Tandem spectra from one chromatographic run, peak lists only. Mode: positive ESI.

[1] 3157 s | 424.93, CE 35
162.47[100]
195.27[49]
275.20[25]
281.47[14]
389.31[31]
407.45[58]

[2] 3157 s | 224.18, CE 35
182.88[100]
193.25[3]
196.40[7]
200.73[8]
207.13[59]

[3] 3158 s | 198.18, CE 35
66.90[10]
72.14[5]
80.97[4]
83.02[27]
85.82[6]
92.99[33]
94.97[38]
96.92[100]
99.96[7]
106.97[42]
109.03[8]
111.08[11]
113.98[11]
114.82[4]
119.11[7]
121.05[24]
123.04[11]
125.06[6]
127.99[5]
135.13[4]
138.13[7]
142.11[2]
151.90[4]
156.25[3]
157.01[10]
178.18[5]
179.99[19]
186.22[19]

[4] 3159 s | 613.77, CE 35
325.17[46]
567.54[24]
595.19[51]
595.91[58]
613.98[100]

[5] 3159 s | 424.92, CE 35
141.00[100]
251.29[22]
364.34[50]
388.27[18]
406.54[76]

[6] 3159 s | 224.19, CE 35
121.92[2]
179.18[4]
182.84[91]
193.08[4]
194.01[5]
200.94[8]
207.15[100]

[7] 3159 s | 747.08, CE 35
675.53[83]
701.93[100]
716.11[73]
728.55[43]

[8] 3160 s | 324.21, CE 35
268.22[100]

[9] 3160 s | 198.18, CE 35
66.88[6]
68.90[19]
72.22[9]
79.01[16]
81.12[33]
82.97[100]
92.70[16]
94.62[27]
95.92[14]
96.92[73]
106.95[77]
108.93[25]
110.72[58]
114.03[80]
121.02[56]
124.14[16]
125.18[8]
125.91[10]
128.02[34]
137.16[7]
138.23[36]
139.00[42]
142.09[4]
156.11[26]
156.92[5]
163.36[16]
175.03[21]
177.99[18]
180.01[93]
198.34[11]

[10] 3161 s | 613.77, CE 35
257.03[54]
594.85[100]

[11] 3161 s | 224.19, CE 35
182.92[100]
207.09[98]

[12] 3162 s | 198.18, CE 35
69.07[18]
79.00[19]
81.10[10]
82.08[13]
82.98[49]
85.98[11]
90.81[7]
92.97[17]
94.95[7]
99.87[41]
110.93[37]
121.04[100]
127.09[12]
138.14[25]
163.22[25]
180.02[30]

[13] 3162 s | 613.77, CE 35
463.14[18]
559.57[17]
572.68[23]
596.27[100]
611.59[21]

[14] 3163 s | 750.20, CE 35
692.96[100]

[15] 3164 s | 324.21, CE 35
268.25[100]

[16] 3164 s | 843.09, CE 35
752.45[100]

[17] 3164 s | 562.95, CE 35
169.97[25]
486.40[15]
544.18[57]
547.56[11]
552.44[100]

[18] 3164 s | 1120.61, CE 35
448.43[100]

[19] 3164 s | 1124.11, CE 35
392.07[100]
632.99[19]
1044.04[59]
1124.40[34]

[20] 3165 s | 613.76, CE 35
219.92[20]
235.27[10]
590.46[100]
594.92[63]

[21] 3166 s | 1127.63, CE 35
448.40[100]
913.51[20]

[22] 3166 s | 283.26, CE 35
100.96[5]
105.41[10]
121.22[12]
133.14[8]
136.86[2]
141.30[4]
148.93[5]
154.29[3]
162.99[5]
166.99[5]
176.98[7]
181.21[2]
183.00[6]
185.08[18]
189.05[9]
192.80[5]
209.04[22]
211.26[8]
213.17[6]
221.29[3]
224.32[3]
225.02[3]
236.99[4]
238.24[5]
239.25[11]
247.18[30]
255.14[4]
265.28[100]

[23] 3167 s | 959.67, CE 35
625.81[100]

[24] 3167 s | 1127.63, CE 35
755.64[100]
1127.73[19]

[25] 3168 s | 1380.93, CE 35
680.01[97]
1327.92[100]

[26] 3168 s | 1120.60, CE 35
319.94[41]
776.28[100]
1105.59[79]

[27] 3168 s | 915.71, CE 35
787.94[95]
839.06[100]

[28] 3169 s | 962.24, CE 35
771.81[100]
828.97[59]

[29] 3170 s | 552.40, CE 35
312.71[32]
325.36[45]
390.58[90]
466.41[33]
522.15[56]
534.36[100]
535.15[45]

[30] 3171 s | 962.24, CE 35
866.05[100]

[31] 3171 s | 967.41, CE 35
378.21[94]
849.64[100]

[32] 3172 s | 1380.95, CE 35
412.74[100]
748.46[34]

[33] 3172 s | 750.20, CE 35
204.21[100]

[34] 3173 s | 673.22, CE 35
532.05[100]
631.67[64]
655.09[38]

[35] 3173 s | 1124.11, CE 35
1049.64[100]
1105.96[85]

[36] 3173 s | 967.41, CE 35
966.47[100]

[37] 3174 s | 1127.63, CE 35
808.85[71]
1055.85[100]

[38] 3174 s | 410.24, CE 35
180.12[47]
273.30[55]
323.26[40]
350.20[44]
375.24[56]
391.31[100]
393.09[60]

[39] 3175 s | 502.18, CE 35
186.67[42]
396.64[100]
438.32[50]
461.09[50]

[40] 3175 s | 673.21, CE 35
425.22[100]
486.45[37]
577.11[100]
631.55[68]
655.80[37]

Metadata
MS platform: LTQ-FT (Thermo Fisher Scientific)
Sample: blank injection
Data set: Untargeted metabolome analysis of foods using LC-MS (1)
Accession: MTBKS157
